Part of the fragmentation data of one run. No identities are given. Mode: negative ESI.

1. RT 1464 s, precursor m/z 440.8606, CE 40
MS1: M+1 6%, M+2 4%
217.177 1.00, 400.867 0.18, 226.268 0.16, 157.130 0.15, 208.866 0.13,
139.163 0.12

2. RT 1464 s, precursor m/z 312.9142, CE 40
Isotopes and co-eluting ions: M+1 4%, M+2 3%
217.161 1.00, 217.187 0.39, 186.995 0.21, 133.886 0.19, 167.894 0.18,
222.058 0.16

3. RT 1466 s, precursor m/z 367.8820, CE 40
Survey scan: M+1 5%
215.258 1.00, 215.234 0.15, 68.034 0.11, 279.335 0.10, 180.222 0.09,
335.946 0.09, 266.036 0.08, 294.911 0.08, 239.883 0.08, 51.051 0.07

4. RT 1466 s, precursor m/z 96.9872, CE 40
56.995 1.00, 78.966 0.17

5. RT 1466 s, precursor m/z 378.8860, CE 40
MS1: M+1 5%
277.021 1.00, 364.139 1.00, 289.252 0.95, 186.998 0.94, 188.799 0.84,
298.071 0.84, 69.994 0.82

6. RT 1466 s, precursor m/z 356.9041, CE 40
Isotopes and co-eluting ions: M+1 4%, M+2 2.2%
216.554 1.00, 353.549 0.19, 226.270 0.15, 59.246 0.14, 69.619 0.14,
69.837 0.14, 86.533 0.14, 70.572 0.12, 119.195 0.12

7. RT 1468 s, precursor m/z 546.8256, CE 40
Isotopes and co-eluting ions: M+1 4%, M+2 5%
217.157 1.00, 217.184 0.89, 546.822 0.66, 279.351 0.37, 461.770 0.35,
333.272 0.26, 59.974 0.22

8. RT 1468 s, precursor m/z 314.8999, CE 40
216.192 1.00, 216.218 0.58, 262.242 0.16, 175.205 0.16

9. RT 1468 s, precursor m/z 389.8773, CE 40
216.193 1.00, 186.992 0.13, 216.272 0.11, 171.176 0.10, 350.234 0.10,
52.074 0.10, 313.994 0.10

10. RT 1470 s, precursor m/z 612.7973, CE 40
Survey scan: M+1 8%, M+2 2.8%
216.859 1.00, 612.799 0.22, 133.893 0.14, 187.125 0.13, 109.075 0.12,
130.093 0.12

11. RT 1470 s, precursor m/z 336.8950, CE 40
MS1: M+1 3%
226.258 1.00, 51.076 1.00, 279.343 0.96, 53.913 0.88

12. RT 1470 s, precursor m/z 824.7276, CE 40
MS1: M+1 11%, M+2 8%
216.083 1.00, 133.887 0.13, 638.746 0.12, 519.266 0.11, 619.351 0.11,
461.750 0.11, 680.662 0.11, 139.961 0.10, 352.924 0.10, 229.098 0.10

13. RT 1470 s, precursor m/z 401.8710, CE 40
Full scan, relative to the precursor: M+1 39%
219.865 1.00, 279.335 0.34, 226.271 0.31, 63.094 0.25, 57.992 0.24,
73.898 0.23

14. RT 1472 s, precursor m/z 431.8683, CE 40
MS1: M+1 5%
218.977 1.00, 219.003 0.58, 93.060 0.35, 158.886 0.32

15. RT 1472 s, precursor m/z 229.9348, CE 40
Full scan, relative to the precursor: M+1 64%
215.551 1.00, 215.577 0.33, 71.896 0.12, 189.942 0.11, 117.327 0.11,
70.421 0.11, 61.990 0.11, 117.734 0.10, 144.587 0.09

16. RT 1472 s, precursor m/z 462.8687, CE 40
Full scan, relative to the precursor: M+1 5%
215.014 1.00, 214.988 0.55, 279.349 0.15, 256.941 0.10, 58.062 0.10,
285.195 0.09

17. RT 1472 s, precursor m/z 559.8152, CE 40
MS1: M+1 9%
215.007 1.00, 214.980 0.65, 559.813 0.21, 226.266 0.12, 554.817 0.12

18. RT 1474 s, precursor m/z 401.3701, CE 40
219.681 1.00, 353.528 0.29, 125.992 0.20, 58.853 0.18, 58.245 0.17

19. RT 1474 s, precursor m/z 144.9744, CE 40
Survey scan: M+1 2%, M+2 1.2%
133.886 1.00, 79.537 0.84, 65.026 0.79, 118.800 0.76, 71.247 0.75,
54.330 0.71

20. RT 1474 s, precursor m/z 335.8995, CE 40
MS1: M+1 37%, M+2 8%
157.127 1.00, 55.989 0.88, 180.892 0.82, 167.043 0.78, 70.906 0.76

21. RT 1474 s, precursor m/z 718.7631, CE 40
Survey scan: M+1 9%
709.673 1.00, 587.808 0.72, 370.803 0.67, 166.813 0.66, 120.063 0.60,
91.961 0.59

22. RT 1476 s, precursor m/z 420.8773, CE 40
220.757 1.00, 322.019 0.86, 216.232 0.82, 127.831 0.77, 65.917 0.73

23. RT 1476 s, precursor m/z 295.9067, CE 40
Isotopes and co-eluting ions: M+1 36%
226.277 1.00, 104.001 0.76, 226.255 0.73, 230.240 0.73, 228.045 0.70

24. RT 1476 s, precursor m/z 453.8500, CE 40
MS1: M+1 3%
453.850 1.00, 226.273 0.34, 416.162 0.31, 60.023 0.31, 337.040 0.31,
60.084 0.27

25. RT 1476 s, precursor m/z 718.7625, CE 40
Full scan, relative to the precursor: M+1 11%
710.987 1.00, 552.791 0.57, 573.556 0.50, 614.070 0.48, 112.901 0.45,
348.389 0.45, 230.095 0.44, 334.143 0.41

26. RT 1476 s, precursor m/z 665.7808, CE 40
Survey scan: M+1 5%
628.535 1.00, 157.138 0.80, 298.341 0.64, 187.001 0.55, 104.925 0.54

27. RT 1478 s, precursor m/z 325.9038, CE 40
215.170 1.00, 215.145 0.21, 279.340 0.10, 58.988 0.08, 177.110 0.08,
115.980 0.07

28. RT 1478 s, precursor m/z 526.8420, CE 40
186.992 1.00, 461.764 0.93, 521.253 0.83, 191.991 0.73, 82.926 0.72

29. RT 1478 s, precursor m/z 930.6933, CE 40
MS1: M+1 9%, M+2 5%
562.119 1.00, 188.127 0.92, 441.122 0.84, 628.514 0.77, 304.725 0.72,
155.138 0.68, 57.971 0.63, 148.979 0.62

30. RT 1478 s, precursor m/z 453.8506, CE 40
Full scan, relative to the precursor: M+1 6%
303.643 1.00, 453.849 0.97, 353.554 0.49, 94.142 0.47, 253.706 0.47,
156.592 0.45, 159.581 0.40

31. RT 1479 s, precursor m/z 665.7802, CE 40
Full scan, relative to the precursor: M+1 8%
133.889 1.00, 179.963 0.92, 430.301 0.82, 226.266 0.82, 246.987 0.81,
353.293 0.79, 227.777 0.77

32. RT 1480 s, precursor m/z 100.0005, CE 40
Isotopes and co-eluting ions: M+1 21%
60.008 1.00, 62.674 0.34, 95.049 0.32, 62.612 0.31

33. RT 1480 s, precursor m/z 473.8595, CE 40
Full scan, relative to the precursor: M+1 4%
214.769 1.00, 214.742 0.52, 353.553 0.11, 88.610 0.10, 193.400 0.10,
286.858 0.09, 74.212 0.09, 183.694 0.09, 175.586 0.09, 79.504 0.08,
119.741 0.08, 154.876 0.08

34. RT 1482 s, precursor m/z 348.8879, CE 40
219.804 1.00, 100.562 0.26, 245.270 0.23, 125.494 0.22, 168.241 0.21,
97.342 0.21

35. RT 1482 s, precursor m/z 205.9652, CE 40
205.965 1.00, 186.992 0.86, 53.491 0.73, 201.302 0.73, 51.308 0.73,
53.211 0.67, 54.520 0.66

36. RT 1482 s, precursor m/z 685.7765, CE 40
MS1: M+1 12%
216.100 1.00, 187.002 0.11, 409.999 0.10, 393.345 0.10, 151.064 0.09

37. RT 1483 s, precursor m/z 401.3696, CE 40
216.102 1.00, 226.277 0.16, 182.017 0.10, 186.998 0.10, 54.039 0.10

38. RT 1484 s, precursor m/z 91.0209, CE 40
74.990 1.00, 59.966 0.28, 69.849 0.09, 56.215 0.08, 62.676 0.08

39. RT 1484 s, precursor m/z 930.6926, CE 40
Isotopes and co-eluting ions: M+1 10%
628.507 1.00, 187.002 0.93, 56.012 0.75, 279.341 0.72, 263.079 0.67

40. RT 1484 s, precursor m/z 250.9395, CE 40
61.315 1.00, 62.626 0.97, 97.830 0.90, 238.308 0.89, 51.307 0.84,
119.906 0.80

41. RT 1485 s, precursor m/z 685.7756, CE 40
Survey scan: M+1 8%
215.165 1.00, 628.563 0.07, 115.442 0.07, 58.437 0.06

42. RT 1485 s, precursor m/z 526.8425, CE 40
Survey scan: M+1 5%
215.167 1.00, 215.141 0.35, 303.647 0.18, 88.756 0.10, 115.435 0.09,
67.428 0.09, 56.875 0.08, 72.467 0.08, 52.479 0.08

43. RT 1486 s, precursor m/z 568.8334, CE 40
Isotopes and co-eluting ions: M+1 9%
215.227 1.00, 100.567 0.10, 461.767 0.10, 100.559 0.08, 73.136 0.08,
66.719 0.07, 104.161 0.07

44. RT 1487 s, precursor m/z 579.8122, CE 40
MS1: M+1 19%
579.813 1.00, 279.344 0.58, 157.135 0.40, 133.888 0.38

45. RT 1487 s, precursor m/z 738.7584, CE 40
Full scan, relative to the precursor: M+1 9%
711.421 1.00, 725.549 0.92, 226.263 0.76, 647.559 0.73, 671.458 0.73,
628.564 0.69, 175.829 0.64

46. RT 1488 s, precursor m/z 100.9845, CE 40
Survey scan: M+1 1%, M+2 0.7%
56.995 1.00, 60.992 0.44, 62.500 0.14, 84.821 0.12, 94.014 0.12,
75.261 0.12

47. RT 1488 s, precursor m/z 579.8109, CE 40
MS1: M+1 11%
215.169 1.00, 461.780 0.08, 444.156 0.08, 360.743 0.07, 152.941 0.07,
172.028 0.07, 116.971 0.06

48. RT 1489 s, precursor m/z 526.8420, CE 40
279.346 1.00, 61.635 0.90, 88.386 0.83, 128.404 0.82, 120.479 0.82,
193.313 0.81, 55.845 0.75, 101.013 0.71

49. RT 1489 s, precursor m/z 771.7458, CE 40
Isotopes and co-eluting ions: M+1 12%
711.169 1.00, 377.061 0.71, 116.159 0.70, 151.189 0.70, 139.836 0.69,
352.256 0.69, 133.897 0.67

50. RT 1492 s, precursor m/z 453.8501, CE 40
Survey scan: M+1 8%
214.928 1.00, 453.849 0.15, 217.559 0.09, 353.554 0.08, 91.278 0.07,
133.887 0.07, 97.201 0.06, 137.583 0.06, 69.809 0.06, 70.626 0.06,
75.671 0.06, 78.662 0.06

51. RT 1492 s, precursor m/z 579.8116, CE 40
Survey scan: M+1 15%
215.167 1.00, 215.192 0.24, 133.882 0.10, 411.346 0.10, 161.198 0.09,
189.783 0.09, 55.037 0.08

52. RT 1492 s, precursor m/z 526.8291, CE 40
215.179 1.00, 215.152 0.82, 62.937 0.13, 181.956 0.13, 119.012 0.12

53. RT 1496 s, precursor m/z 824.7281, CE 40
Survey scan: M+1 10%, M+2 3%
215.004 1.00, 461.789 0.08, 186.999 0.07, 214.983 0.07, 632.867 0.07,
157.134 0.06, 110.142 0.06, 133.891 0.06

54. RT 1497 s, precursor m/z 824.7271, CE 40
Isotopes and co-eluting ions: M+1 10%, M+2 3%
742.562 1.00, 279.344 0.97, 447.071 0.82, 287.306 0.80, 117.935 0.77,
224.172 0.75, 182.964 0.72, 168.062 0.71

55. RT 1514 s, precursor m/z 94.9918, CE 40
76.969 1.00, 94.992 0.27

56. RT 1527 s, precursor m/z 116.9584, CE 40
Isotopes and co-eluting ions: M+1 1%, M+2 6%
60.992 1.00, 72.969 0.28, 72.979 0.25, 72.953 0.25, 106.976 0.24

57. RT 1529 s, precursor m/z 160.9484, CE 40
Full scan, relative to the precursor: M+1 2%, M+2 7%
60.992 1.00, 72.969 0.43, 93.883 0.21, 116.958 0.20

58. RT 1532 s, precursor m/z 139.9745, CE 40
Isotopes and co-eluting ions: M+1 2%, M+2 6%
133.889 1.00, 62.679 0.79, 108.409 0.74

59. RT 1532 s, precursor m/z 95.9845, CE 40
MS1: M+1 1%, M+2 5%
77.968 1.00, 63.389 0.81, 69.837 0.77, 56.628 0.70

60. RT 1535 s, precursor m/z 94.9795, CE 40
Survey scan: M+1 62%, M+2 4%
76.969 1.00, 94.979 0.50

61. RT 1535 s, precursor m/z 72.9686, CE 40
52.582 1.00

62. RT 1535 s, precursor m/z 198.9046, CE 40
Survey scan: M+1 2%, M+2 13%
60.992 1.00, 152.992 0.30, 157.132 0.28, 107.848 0.24

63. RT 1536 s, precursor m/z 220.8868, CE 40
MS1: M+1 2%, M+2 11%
219.227 1.00, 220.887 0.83, 56.995 0.57, 59.984 0.37

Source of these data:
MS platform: Thermo Q Exactive Orbitrap
Preparation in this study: DMEM plus 10% FBS, with or without 0.2 mM hydrogen peroxide for 30 min, frozen, extracted with methanol plus amino acid internal standards, dried, reconstituted. ZIC-pHILIC column, Q Exactive Orbitrap.
Run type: medium control
Treatment: untreated
Material: DMEM with 10% fetal bovine serum
Sample: group: NT; chromatography: HILIC; SeQuant ZIC-pHILIC 5um polymer, 150x2.1mm
Data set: Identifying a tryptophan derivative in hydrogen peroxide-treated cell culture medium
